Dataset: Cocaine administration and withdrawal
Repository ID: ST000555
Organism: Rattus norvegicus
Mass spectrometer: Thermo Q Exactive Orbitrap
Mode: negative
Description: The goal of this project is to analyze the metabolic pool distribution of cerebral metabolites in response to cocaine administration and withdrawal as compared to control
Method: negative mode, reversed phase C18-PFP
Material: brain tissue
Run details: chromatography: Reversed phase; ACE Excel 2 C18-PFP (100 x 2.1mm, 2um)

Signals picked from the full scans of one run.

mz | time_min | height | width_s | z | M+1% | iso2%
209.1 | 0.70 | 2.5e4 | 2 | - | - | -
257.1 | 0.70 | 2.1e4 | 2 | - | - | -
610.0 | 0.70 | 1.2e4 | 2 | - | - | -
523.1 | 0.70 | 1.2e4 | 2 | - | - | -
691.4 | 0.70 | 1.0e4 | 2 | - | - | -
375.1 | 0.70 | 4.1e4 | 3 | - | - | -
369.1 | 0.70 | 4.0e4 | 3 | - | - | -
338.1 | 0.70 | 3.5e4 | 2 | - | - | -
121.1 | 0.70 | 3.1e4 | 2 | - | - | -
571.8 | 0.70 | 1.9e4 | 5 | - | - | -
558.9 | 0.70 | 1.9e4 | 5 | - | - | -
565.1 | 0.70 | 1.8e4 | 2 | - | - | -
537.1 | 0.70 | 1.2e4 | 2 | - | - | -
152.1 | 0.70 | 1.1e4 | 2 | - | - | -
499.0 | 0.70 | 8.7e3 | 2 | - | - | -
512.1 | 0.70 | 7.5e3 | 2 | - | - | -
521.1 | 0.71 | 3.4e4 | 2 | - | - | -
379.1 | 0.71 | 2.8e4 | 2 | - | - | -
363.2 | 0.71 | 2.6e4 | 3 | - | - | -
109.1 | 0.71 | 2.4e4 | 2 | - | - | -
726.9 | 0.71 | 2.4e4 | 6 | - | - | -
349.0 | 0.71 | 2.2e4 | 5 | - | - | -
552.9 | 0.71 | 1.9e4 | 2 | - | - | -
448.3 | 0.71 | 8.4e3 | 2 | - | - | -
471.1 | 0.71 | 8.2e3 | 4 | - | - | -
418.1 | 0.71 | 5.6e3 | 2 | - | - | -
543.9 | 0.72 | 3.6e4 | 2 | - | - | -
844.1 | 0.72 | 3.6e4 | 2 | - | - | -
676.1 | 0.72 | 3.5e4 | 2 | 1 | 42 | -
103.1 | 0.72 | 2.6e4 | 5 | - | - | -
524.5 | 0.72 | 2.0e4 | 2 | - | - | -
194.1 | 0.72 | 1.2e4 | 3 | - | - | -
541.6 | 0.72 | 1.1e4 | 2 | - | - | -
698.3 | 0.72 | 9.6e3 | 2 | - | - | -
873.0 | 0.72 | 9.6e3 | 2 | - | - | -
176.1 | 0.72 | 2.8e4 | 2 | - | - | -
708.5 | 0.72 | 2.3e4 | 2 | 1 | 59 | -
856.9 | 0.72 | 1.8e4 | 3 | - | - | -
470.1 | 0.72 | 1.1e4 | 2 | - | - | -
97.0 | 0.72 | 1.1e4 | 9 | - | - | -
905.9 | 0.72 | 7.1e3 | 2 | - | - | -
96.2 | 0.72 | 6.6e3 | 1 | - | - | -
774.9 | 0.73 | 1.2e4 | 2 | - | - | -
432.5 | 0.73 | 1.1e4 | 2 | - | - | -
539.0 | 0.73 | 1.1e4 | 2 | - | - | -
138.1 | 0.73 | 5.7e3 | 4 | - | - | -
281.0 | 0.74 | 3.8e4 | 3 | - | - | -
424.9 | 0.74 | 3.3e4 | 2 | 1 | 31 | -
773.0 | 0.74 | 3.2e4 | 2 | - | - | -
940.9 | 0.74 | 3.1e4 | 3 | - | - | -
618.0 | 0.74 | 2.5e4 | 3 | - | - | -
986.3 | 0.74 | 2.1e4 | 2 | 1 | 61 | 25
780.9 | 0.74 | 2.0e4 | 2 | - | - | -
540.9 | 0.74 | 1.8e4 | 1 | - | - | -
528.0 | 0.74 | 1.7e4 | 3 | - | - | -
644.2 | 0.74 | 1.6e4 | 2 | - | - | -
631.1 | 0.74 | 1.3e4 | 1 | - | - | -
799.1 | 0.74 | 1.1e4 | 2 | 1 | 69 | -
993.3 | 0.74 | 9.6e3 | 4 | - | - | -
987.2 | 0.74 | 9.6e3 | 3 | 1 | 55 | -
857.3 | 0.74 | 9.5e3 | 4 | - | - | -
967.8 | 0.74 | 7.2e3 | 2 | - | - | -
812.4 | 0.74 | 7.2e3 | 2 | - | - | -
711.1 | 0.74 | 7.0e3 | 2 | - | - | -
534.2 | 0.74 | 6.4e3 | 2 | - | - | -
928.3 | 0.74 | 6.2e3 | 2 | - | - | -
870.0 | 0.74 | 4.0e4 | 2 | 1 | 35 | 25
702.1 | 0.74 | 3.1e4 | 2 | 1 | 34 | -
309.0 | 0.74 | 3.0e4 | 2 | - | - | -
323.1 | 0.74 | 3.0e4 | 7 | - | - | -
818.2 | 0.74 | 3.0e4 | 1 | 1 | 34 | -
611.3 | 0.74 | 2.7e4 | 3 | - | - | -
262.9 | 0.74 | 2.4e4 | 2 | - | - | -
619.1 | 0.74 | 2.1e4 | 2 | - | - | -
973.1 | 0.74 | 2.0e4 | 2 | - | - | -
546.9 | 0.74 | 1.8e4 | 4 | 1 | 37 | -
256.2 | 0.74 | 1.4e4 | 2 | - | - | -
804.9 | 0.74 | 1.3e4 | 2 | 1 | 37 | -
431.2 | 0.74 | 1.3e4 | 2 | 1 | 46 | -
625.9 | 0.74 | 1.0e4 | 2 | - | - | -
412.2 | 0.74 | 9.3e3 | 2 | - | - | -
829.0 | 0.74 | 8.0e3 | 3 | - | - | -
913.2 | 0.74 | 7.5e3 | 2 | - | - | -
766.9 | 0.74 | 7.2e3 | 2 | - | - | -
665.0 | 0.74 | 6.8e3 | 4 | - | - | -
783.1 | 0.74 | 6.7e3 | 2 | - | - | -
997.0 | 0.74 | 6.6e3 | 2 | - | - | -
989.2 | 0.74 | 6.3e3 | 2 | - | - | -
682.4 | 0.75 | 3.8e4 | 3 | - | - | -
609.0 | 0.75 | 3.6e4 | 2 | 1 | 27 | -
355.2 | 0.75 | 2.8e4 | 2 | - | - | -
456.1 | 0.75 | 2.3e4 | 3 | - | - | -
993.1 | 0.75 | 1.7e4 | 2 | - | - | -
960.0 | 0.75 | 1.6e4 | 3 | - | - | -
206.0 | 0.75 | 1.4e4 | 2 | - | - | -
457.1 | 0.75 | 1.3e4 | 2 | 1 | 46 | -
445.0 | 0.75 | 9.9e3 | 2 | - | - | -
654.9 | 0.75 | 8.8e3 | 2 | - | - | -
291.0 | 0.75 | 8.2e3 | 3 | - | - | -
696.1 | 0.75 | 7.0e3 | 3 | - | - | -
697.1 | 0.76 | 1.5e4 | 3 | - | - | -
423.2 | 0.76 | 1.5e4 | 2 | - | - | -
350.1 | 0.76 | 8.6e3 | 1 | - | - | -
226.1 | 0.76 | 8.0e3 | 6 | - | - | -
354.2 | 0.76 | 2.3e4 | 3 | - | - | -
948.1 | 0.76 | 1.8e4 | 1 | 1 | 24 | -
220.1 | 0.76 | 9.5e3 | 5 | - | - | -
100.1 | 0.76 | 7.0e3 | 3 | - | - | -
706.0 | 0.76 | 6.0e3 | 2 | - | - | -
158.0 | 0.77 | 4.0e4 | 2 | - | - | -
845.0 | 0.77 | 3.4e4 | 2 | 1 | 43 | -
362.1 | 0.77 | 2.9e4 | 2 | 1 | 26 | -
485.0 | 0.77 | 1.8e4 | 3 | 1 | 34 | -
159.0 | 0.77 | 9.4e3 | 2 | - | - | -
450.2 | 0.77 | 6.3e3 | 2 | 1 | 33 | -
233.2 | 0.78 | 1.8e4 | 2 | - | - | -
607.0 | 0.78 | 1.3e4 | 3 | 1 | 38 | -
380.1 | 0.78 | 5.6e3 | 2 | - | - | -
658.1 | 0.79 | 2.6e4 | 6 | - | - | -
443.0 | 0.79 | 1.6e4 | 5 | - | - | -
367.2 | 0.79 | 1.0e4 | 5 | - | - | -
264.1 | 0.79 | 6.5e3 | 6 | - | - | -
374.2 | 0.79 | 6.0e3 | 3 | - | - | -
144.1 | 0.79 | 2.2e4 | 3 | - | - | -
188.1 | 0.79 | 1.5e4 | 3 | - | - | -
648.1 | 0.79 | 1.4e4 | 2 | 1 | 42 | -
372.1 | 0.79 | 1.2e4 | 3 | - | - | -
527.1 | 0.79 | 1.2e4 | 2 | - | - | -
820.0 | 0.79 | 6.8e3 | 4 | 1 | 33 | -
408.0 | 0.80 | 4.3e4 | 2 | 1 | 22 | 7
278.1 | 0.80 | 1.7e4 | 2 | 1 | 24 | -
251.1 | 0.80 | 1.0e4 | 3 | - | - | -
469.2 | 0.80 | 8.9e3 | 4 | - | - | -
242.2 | 0.80 | 7.9e3 | 3 | - | - | -
528.1 | 0.80 | 7.7e3 | 2 | - | - | -
448.3 | 0.80 | 7.7e3 | 4 | 1 | 42 | -
259.2 | 0.80 | 7.5e3 | 2 | - | - | -
274.2 | 0.80 | 6.7e3 | 3 | - | - | -
398.2 | 0.80 | 6.3e3 | 2 | - | - | -
779.0 | 0.80 | 5.6e3 | 5 | - | - | -
160.1 | 0.81 | 3.6e4 | 2 | - | - | -
299.1 | 0.81 | 3.5e4 | 3 | 1 | 20 | -
756.8 | 0.81 | 2.2e4 | 2 | 1 | 36 | 12
413.9 | 0.81 | 2.0e4 | 2 | 1 | 28 | 12
365.1 | 0.81 | 2.0e4 | 4 | - | - | -
239.2 | 0.81 | 1.2e4 | 5 | - | - | -
305.1 | 0.81 | 1.1e4 | 2 | 1 | 13 | -
351.1 | 0.81 | 1.1e4 | 2 | - | - | -
196.1 | 0.81 | 8.9e3 | 2 | - | - | -
267.0 | 0.81 | 8.4e3 | 2 | 1 | 27 | -
470.2 | 0.81 | 7.9e3 | 2 | - | - | -
259.0 | 0.81 | 6.8e3 | 3 | - | - | -
545.3 | 0.81 | 5.9e3 | 2 | - | - | -
217.2 | 0.82 | 1.8e4 | 2 | 1 | 16 | -
441.2 | 0.82 | 1.1e4 | 2 | - | - | -
471.1 | 0.82 | 8.9e3 | 2 | - | - | -
216.1 | 0.82 | 8.5e3 | 2 | - | - | -
296.2 | 0.82 | 6.9e3 | 3 | - | - | -
261.9 | 0.82 | 5.7e3 | 2 | - | - | -
335.1 | 0.82 | 2.6e4 | 3 | 1 | 20 | -
426.4 | 0.82 | 1.3e4 | 3 | - | - | -
187.1 | 0.82 | 1.3e4 | 3 | - | - | -
691.2 | 0.82 | 7.8e3 | 3 | - | - | -
181.1 | 0.82 | 6.3e3 | 6 | - | - | -
601.2 | 0.83 | 2.2e4 | 6 | 1 | 27 | -
771.1 | 0.83 | 2.0e4 | 3 | 1 | 17 | 4
396.1 | 0.83 | 8.3e3 | 2 | 1 | 26 | -
130.1 | 0.83 | 8.2e3 | 3 | - | - | -
132.1 | 0.83 | 8.0e3 | 3 | - | - | -
659.2 | 0.83 | 7.0e3 | 7 | - | - | -
146.0 | 0.83 | 5.6e3 | 3 | - | - | -
549.0 | 0.84 | 3.4e4 | 5 | 1 | 29 | 13
256.2 | 0.84 | 2.3e4 | 3 | 1 | 15 | 6
424.4 | 0.84 | 9.2e3 | 4 | - | - | -
839.2 | 0.84 | 8.0e3 | 3 | - | - | -
201.1 | 0.84 | 6.3e3 | 4 | - | - | -
383.2 | 0.85 | 1.5e4 | 4 | - | - | -
893.0 | 0.86 | 2.8e4 | 2 | 1 | 28 | 7
197.1 | 0.87 | 3.4e4 | 2 | 1 | 12 | -
700.1 | 0.87 | 2.0e4 | 3 | 1 | 42 | 16
620.0 | 0.87 | 1.4e4 | 3 | 1 | 26 | 9
334.2 | 0.87 | 6.3e3 | 2 | - | - | -
327.1 | 0.87 | 5.6e3 | 3 | - | - | -
238.1 | 0.87 | 5.6e3 | 2 | - | - | -
292.1 | 0.88 | 1.7e4 | 2 | 1 | 18 | 20
174.1 | 0.88 | 1.4e4 | 2 | - | - | -
325.2 | 0.88 | 9.9e3 | 2 | - | - | -
194.1 | 0.88 | 8.4e3 | 5 | - | - | -
222.0 | 0.88 | 3.6e4 | 2 | 1 | 10 | 6
236.1 | 0.88 | 1.2e4 | 4 | - | - | -
756.1 | 0.88 | 9.9e3 | 2 | - | - | -
266.1 | 0.88 | 8.5e3 | 3 | - | - | -
206.0 | 0.89 | 1.2e4 | 2 | - | - | -
215.1 | 0.89 | 1.2e4 | 2 | - | - | -
359.1 | 0.91 | 2.2e4 | 2 | 1 | 23 | -
276.0 | 0.91 | 9.3e3 | 2 | - | - | -
246.2 | 0.92 | 2.3e4 | 2 | 1 | 15 | -
455.9 | 0.92 | 2.1e4 | 2 | 1 | 20 | -
422.3 | 0.92 | 5.9e3 | 3 | - | - | -
235.0 | 0.92 | 4.0e4 | 2 | - | - | -
